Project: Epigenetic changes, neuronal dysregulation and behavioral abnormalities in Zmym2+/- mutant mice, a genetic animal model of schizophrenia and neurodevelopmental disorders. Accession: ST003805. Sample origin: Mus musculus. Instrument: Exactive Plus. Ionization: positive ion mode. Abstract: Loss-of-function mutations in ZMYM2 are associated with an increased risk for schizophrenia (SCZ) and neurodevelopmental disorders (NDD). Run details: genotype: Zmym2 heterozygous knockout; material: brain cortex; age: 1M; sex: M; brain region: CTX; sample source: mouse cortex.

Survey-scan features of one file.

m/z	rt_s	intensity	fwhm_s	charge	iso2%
289.274	319	3.3e5	4	-	-
439.247	319	4.8e5	7	-	-
759.529	319	4.6e5	4	-	-
515.396	319	2.8e5	2	-	-
222.229	320	7.3e5	3	-	-
768.521	320	3.0e5	5	-	-
374.306	320	6.9e5	4	-	-
428.373	320	3.8e5	2	-	-
371.238	320	3.6e5	3	-	-
381.336	320	3.4e5	3	-	-
700.590	321	1.6e5	3	-	-
441.357	321	3.3e5	2	-	-
465.280	321	3.1e5	4	-	-
551.211	321	2.2e5	2	-	-
411.225	321	2.3e5	2	-	-
356.352	321	2.2e5	5	-	-
338.341	322	3.5e5	3	-	-
344.316	322	2.9e5	1	-	-
497.239	322	2.7e5	3	-	-
325.310	322	1.4e5	2	-	-
427.342	322	1.1e5	2	-	-
283.283	322	4.2e5	4	-	-
484.399	322	3.2e5	13	-	-
422.257	322	2.4e5	3	-	-
278.233	322	2.3e5	36	-	-
354.247	322	1.9e5	3	-	-
458.348	322	1.9e5	29	-	-
454.389	322	1.7e5	3	-	-
430.389	322	1.2e5	4	-	-
524.576	322	1.1e5	34	-	-
358.368	322	4.2e5	36	-	-
340.393	322	3.9e5	4	-	-
498.415	322	3.2e5	15	-	-
432.226	322	2.7e5	4	-	-
695.358	322	1.9e5	2	-	-
255.232	322	1.8e5	1	-	-
463.340	322	1.7e5	2	-	-
433.295	322	1.7e5	4	-	-
353.230	322	1.4e5	3	-	-
435.309	322	1.3e5	3	-	-
313.309	322	1.1e5	2	-	-
304.261	322	1.1e5	5	-	-
506.231	322	1.7e5	3	-	-
565.227	322	1.4e5	2	-	-
299.258	322	1.1e5	3	-	-
355.321	323	4.2e5	4	-	-
524.371	323	3.2e5	3	-	-
363.287	323	2.3e5	3	-	-
523.221	323	2.2e5	5	1	-
470.384	323	1.5e5	8	-	-
517.204	323	1.4e5	4	-	-
430.255	323	1.3e5	2	-	-
503.372	323	1.1e5	2	-	-
341.305	323	3.7e5	4	-	-
323.294	323	1.3e5	7	-	-
258.279	323	7.5e4	3	-	-
395.277	323	1.7e5	6	-	-
289.252	323	1.3e5	2	-	-
343.211	323	9.6e4	3	-	-
383.315	323	2.6e5	5	-	-
413.326	323	9.1e4	2	-	-
362.314	323	8.2e4	2	-	-
414.358	324	2.7e5	3	1	-
331.257	324	2.6e5	2	-	-
584.472	324	2.4e5	4	-	-
628.499	324	2.0e5	3	1	-
372.347	324	1.9e5	8	-	-
400.342	324	1.6e5	4	-	-
672.525	324	1.5e5	2	-	-
365.305	324	1.3e5	4	-	-
481.314	324	1.1e5	2	-	-
379.262	324	1.0e5	5	-	-
541.450	324	9.2e4	4	-	-
496.340	324	8.9e4	3	-	-
590.426	324	8.5e4	7	-	-
353.302	324	1.3e5	4	-	-
405.298	324	1.5e5	3	-	-
513.435	324	9.7e4	13	-	-
429.376	324	9.5e4	6	-	-
419.314	324	3.9e5	5	1	-
408.368	324	3.0e5	3	1	-
373.211	324	2.8e5	3	-	-
320.316	324	1.8e5	3	-	-
467.279	324	7.5e4	4	-	-
397.331	325	7.0e5	4	1	-
303.289	325	3.4e5	3	-	-
379.320	325	2.9e5	4	-	-
540.447	325	2.5e5	3	-	-
329.247	325	2.4e5	3	1	-
359.371	325	1.1e5	15	-	-
709.561	325	1.0e5	2	-	-
311.294	325	8.6e4	4	-	-
441.320	325	7.5e4	2	-	-
489.356	325	7.4e4	4	-	-
441.199	325	7.1e4	2	-	-
364.342	325	3.0e5	4	1	-
360.290	325	2.9e5	4	1	-
347.315	325	1.9e5	4	-	-
367.194	325	1.2e5	3	-	-
353.341	325	8.3e4	3	-	-
325.273	325	7.3e4	6	-	-
496.421	325	2.5e5	4	-	-
452.394	326	2.7e5	5	1	-
465.318	326	1.1e5	7	-	-
380.324	326	9.3e4	2	-	-
367.203	326	8.8e4	4	-	-
391.342	326	8.7e4	4	-	-
361.310	326	1.3e5	3	-	-
464.314	326	4.2e5	4	-	-
314.305	326	2.0e5	4	1	-
679.487	326	9.5e4	2	-	-
508.376	327	1.1e5	3	1	-
427.389	327	5.7e5	3	1	-
349.211	327	5.3e5	3	1	-
343.284	327	1.8e5	5	1	-
336.289	327	1.8e5	3	1	-
450.321	327	1.3e5	10	-	-
435.346	327	9.3e4	3	-	-
449.372	327	9.1e4	4	-	-
417.336	327	7.8e4	4	-	-
513.150	327	7.7e4	3	-	-
425.198	327	7.6e4	3	-	-
502.176	327	7.2e4	3	-	-
305.247	327	5.4e5	3	1	-
343.194	327	3.6e5	3	1	-
434.189	327	1.6e5	3	1	-
428.172	327	1.5e5	4	1	-
343.204	327	1.4e5	3	-	-
417.198	327	1.3e5	3	-	-
411.182	327	1.3e5	3	-	-
356.324	327	1.1e5	4	-	-
461.360	327	1.1e5	7	-	-
479.169	327	8.1e4	3	-	-
669.416	327	8.7e4	2	-	-
569.460	327	7.5e4	2	-	-
270.279	328	1.1e5	5	-	-
245.132	328	1.1e5	34	-	-
337.271	329	1.4e5	7	-	-
715.512	330	4.6e5	4	1	14
599.320	330	8.9e4	6	-	-
247.133	330	2.5e5	6	-	-
421.306	330	3.8e5	6	1	-
401.209	330	3.0e5	6	1	-
265.143	330	9.0e4	8	-	-
462.358	330	8.3e4	5	-	-
598.317	330	2.6e5	6	-	-
405.336	331	8.9e4	10	-	-
747.480	331	8.4e4	3	1	-
614.341	332	7.9e4	4	1	-
631.331	332	1.6e5	3	1	-
504.306	332	5.1e5	3	1	6
300.290	332	2.9e5	4	-	-
526.288	332	2.7e5	3	1	-
283.263	332	2.2e5	7	1	-
611.266	333	1.0e5	3	-	-
339.289	333	2.4e5	6	-	-
385.331	333	1.6e5	4	1	-
508.340	333	1.1e5	3	-	-
374.326	333	5.1e5	6	1	-
388.342	333	1.9e5	10	-	-
265.253	333	1.5e5	6	1	-
328.321	334	5.0e5	3	1	-
350.303	334	1.9e5	3	1	-
357.300	334	5.3e5	8	1	-
323.256	334	1.7e5	4	1	-
518.369	334	7.6e4	3	-	-
380.285	335	5.4e5	5	1	-
395.256	335	1.5e5	4	-	-
361.331	336	1.6e5	5	-	-
408.308	336	2.9e5	4	1	-
395.277	336	9.7e4	6	-	-
378.358	336	8.8e4	5	-	-
348.290	336	2.6e5	3	-	-
417.368	336	1.0e5	3	1	-
234.950	336	7.6e4	33	-	-
242.212	336	7.2e4	3	-	-
228.196	337	2.1e5	4	-	-
356.279	337	2.1e5	3	1	-
697.560	337	2.1e5	4	1	-
249.185	337	2.0e5	7	-	-
349.293	337	7.3e4	3	-	-
580.364	338	6.2e5	3	1	6
376.342	338	2.7e5	4	1	-
384.347	338	8.4e4	4	-	-
383.256	338	4.2e5	3	1	6
284.295	338	2.7e5	4	1	-
711.575	338	1.7e5	2	1	20
302.938	338	8.5e4	18	-	-
253.252	338	7.8e4	4	-	-
343.284	338	2.2e5	5	-	-
496.249	339	1.3e5	3	1	-
491.294	339	1.2e5	4	1	-
395.352	339	1.0e5	7	-	-
450.157	340	1.8e5	26	-	-
436.355	340	1.0e5	3	-	-
423.346	340	8.6e4	10	-	-
550.387	340	5.4e5	3	1	7
239.071	340	7.3e4	24	-	-
365.267	340	1.1e5	5	1	-
504.390	340	9.7e4	3	-	-
386.363	341	1.4e5	3	1	-
393.298	341	9.0e4	4	-	-
238.067	341	5.0e5	28	-	-
363.182	341	1.7e5	4	-	-
327.221	341	1.1e5	3	-	-
380.172	341	1.1e5	3	-	-
509.345	341	1.1e5	3	-	-
572.368	341	8.8e4	3	-	-
369.199	341	7.6e4	3	-	-
355.321	341	2.8e5	4	1	-
377.302	341	2.8e5	3	1	-
301.211	341	1.8e5	2	1	-
295.195	341	1.7e5	3	1	-
355.215	341	1.6e5	3	1	-
377.197	341	1.1e5	3	-	-
561.413	341	8.5e4	4	-	-
431.169	341	8.5e4	4	-	-
445.185	341	7.3e4	4	-	-
337.310	341	7.2e4	5	-	-
414.358	342	1.5e5	4	1	-
547.398	342	9.8e4	5	-	-
551.434	342	9.4e4	3	-	-
329.245	342	8.3e4	3	-	-
642.515	342	8.0e4	3	-	-
411.347	342	5.5e5	4	1	-
598.489	342	1.0e5	4	1	-
443.392	342	9.7e4	4	-	-
433.329	343	3.6e5	3	1	-
393.336	343	2.0e5	4	1	-
324.289	343	1.6e5	3	1	-
375.326	343	1.0e5	4	-	-
328.321	343	6.0e5	3	1	-
554.462	343	1.2e5	4	1	-
442.389	343	2.9e5	5	-	-
350.303	343	2.2e5	3	-	-
401.341	343	1.6e5	4	1	-
404.301	343	8.0e4	4	-	-
510.437	344	1.5e5	4	1	-
400.254	344	1.1e5	6	-	-
451.148	344	7.5e4	27	-	-
422.384	344	1.5e5	4	1	-
354.336	344	1.2e5	4	1	-
399.251	345	4.0e5	7	-	-
466.411	345	1.6e5	4	1	-
408.309	345	4.1e5	4	1	-
317.305	345	2.8e5	3	1	-
378.358	345	1.9e5	4	1	-
348.290	345	1.7e5	3	1	-
361.331	345	9.6e4	4	-	-
228.196	345	2.6e5	4	1	-
417.368	345	1.6e5	3	1	-
334.331	345	1.3e5	3	1	-
353.245	345	9.6e4	3	-	-
244.191	346	8.5e4	4	-	-
552.370	346	1.0e5	5	1	-
369.336	346	2.9e5	5	-	-
306.277	347	6.9e5	4	1	-
519.359	347	2.2e5	3	1	-
315.337	347	1.7e5	3	1	-
384.347	347	1.2e5	4	1	-
406.329	347	1.2e5	4	1	-
497.377	347	7.2e4	3	-	-
334.310	347	1.1e5	7	1	-
338.342	347	1.5e5	5	-	-
492.324	347	1.4e5	3	1	-
475.297	347	1.1e5	3	-	-
550.354	348	1.4e5	8	-	-
456.404	348	1.9e5	11	1	-
413.266	348	1.4e5	28	-	-
240.268	348	9.1e4	4	-	-
495.329	348	7.5e4	3	-	-
425.214	349	2.5e5	30	-	-
315.289	349	1.9e5	5	-	-
297.082	349	1.3e5	4	-	-
455.335	349	1.1e5	3	-	-
342.308	350	3.0e5	4	1	-
385.331	350	1.6e5	5	-	-
402.358	350	1.5e5	10	-	-
399.347	350	1.3e5	4	-	-
739.606	351	2.5e5	3	1	14
383.304	351	2.1e5	3	1	-
388.342	351	2.6e5	5	1	-
393.298	351	1.8e5	4	-	-
434.169	351	2.0e5	6	-	-
518.406	351	1.3e5	5	1	-
456.441	351	7.8e4	3	-	-
327.227	353	1.9e5	3	1	-
321.210	353	1.5e5	3	1	-
381.231	353	8.2e4	3	-	-
389.197	353	1.1e5	4	-	-
406.187	353	7.9e4	4	-	-
445.120	353	1.6e5	3	1	25
374.305	353	1.1e5	3	-	-
395.214	353	8.0e4	4	-	-
252.045	353	2.5e5	28	-	-
494.173	354	2.0e5	3	1	25
339.287	354	4.8e5	2	1	-
488.311	354	1.1e5	3	-	-
552.370	354	7.9e4	2	-	-
236.084	354	7.3e4	8	-	-
365.302	355	4.4e5	2	1	-
554.176	355	5.6e5	3	1	31
358.331	355	1.1e5	2	-	-
711.574	355	2.6e5	2	1	-
302.305	355	1.1e5	32	-	-
743.543	355	9.2e4	1	-	-
371.101	355	2.6e5	4	1	-
407.292	355	1.1e5	1	-	-
545.235	355	1.0e5	1	-	-
343.320	355	1.0e5	2	-	-
453.393	355	8.5e4	2	-	-
505.386	356	9.9e4	7	-	-
526.447	356	3.2e5	16	-	-
460.257	356	2.6e5	2	-	-
382.274	356	2.1e5	2	-	-
584.488	356	1.8e5	2	-	-
582.472	356	1.7e5	3	-	-
554.478	356	1.5e5	5	-	-
517.272	356	2.0e5	6	-	-
596.488	356	1.6e5	7	-	-
304.284	356	1.5e5	35	-	-
402.338	357	6.4e5	5	1	-
457.283	357	5.7e5	6	-	-
493.311	357	3.5e5	6	-	-
540.462	357	2.7e5	6	-	-
439.256	357	2.6e5	2	-	-
298.310	357	1.8e5	2	-	-
746.595	357	1.8e5	2	-	-
568.457	357	1.6e5	2	-	-
384.306	357	6.6e5	4	-	-
525.271	357	3.9e5	5	-	-
401.343	357	2.9e5	5	-	-
824.583	357	2.8e5	5	-	-
783.662	357	1.7e5	2	-	-
769.573	357	4.6e5	2	1	-
399.269	357	4.1e5	5	-	-
747.591	357	6.8e5	5	-	-
815.591	357	3.4e5	2	-	-
439.378	357	2.7e5	4	-	-
472.400	357	1.6e5	7	-	-
251.047	357	1.1e5	8	-	-
818.566	358	6.7e5	3	1	-
801.574	358	5.7e5	3	1	-
807.592	358	3.4e5	2	-	-
416.353	358	3.1e5	5	-	-
593.258	358	2.3e5	4	-	-
556.457	358	2.2e5	5	-	-
470.419	358	1.9e5	6	-	-
756.652	358	1.8e5	3	-	-
399.324	358	1.8e5	2	-	-
511.255	358	3.1e5	7	-	-
444.271	358	2.6e5	5	-	-
357.300	358	3.1e5	4	-	-
542.441	358	2.3e5	5	-	-
469.388	358	1.7e5	5	-	-
748.595	358	2.6e5	6	-	-
570.472	358	2.3e5	3	-	-
317.305	358	2.2e5	3	-	-
739.537	359	3.1e5	2	-	-
458.286	359	2.1e5	3	-	-
351.309	359	2.1e5	2	-	-
534.262	359	1.9e5	5	-	-
486.415	359	2.2e5	3	-	-
450.287	359	3.5e5	5	-	-
381.264	359	2.9e5	3	-	-
381.337	359	2.2e5	3	-	-
483.404	359	1.9e5	3	-	-
472.399	359	1.6e5	5	-	-
509.420	359	1.5e5	2	-	-
407.313	359	1.9e5	3	-	-
596.488	359	1.8e5	3	-	-
498.415	359	1.7e5	5	-	-
343.284	359	1.5e5	2	-	-
463.300	359	1.5e5	3	-	-
314.277	359	1.3e5	2	-	-
512.431	360	2.7e5	40	-	-
460.257	360	2.1e5	5	-	-
414.321	360	1.7e5	2	-	-
359.371	360	1.6e5	1	-	-
770.576	360	1.5e5	2	-	-
655.335	360	1.3e5	2	-	-
654.530	360	1.3e5	2	-	-
385.331	360	2.6e5	4	-	-
484.399	360	2.0e5	2	-	-
439.256	360	1.4e5	3	-	-
393.335	360	1.3e5	3	-	-
756.652	360	1.1e5	2	-	-
414.358	360	1.0e5	2	-	-
369.336	360	3.3e5	4	-	-
383.352	360	2.7e5	3	-	-
568.457	360	1.3e5	9	-	-
403.280	360	9.1e4	2	-	-
554.442	361	1.2e5	3	-	-
524.574	361	1.1e5	35	-	-
666.530	361	7.8e4	3	-	-
458.383	361	1.0e5	2	-	-
598.467	361	9.2e4	2	-	-
652.514	361	8.2e4	3	-	-
442.388	361	2.2e5	6	-	-
381.330	361	1.8e5	4	-	-
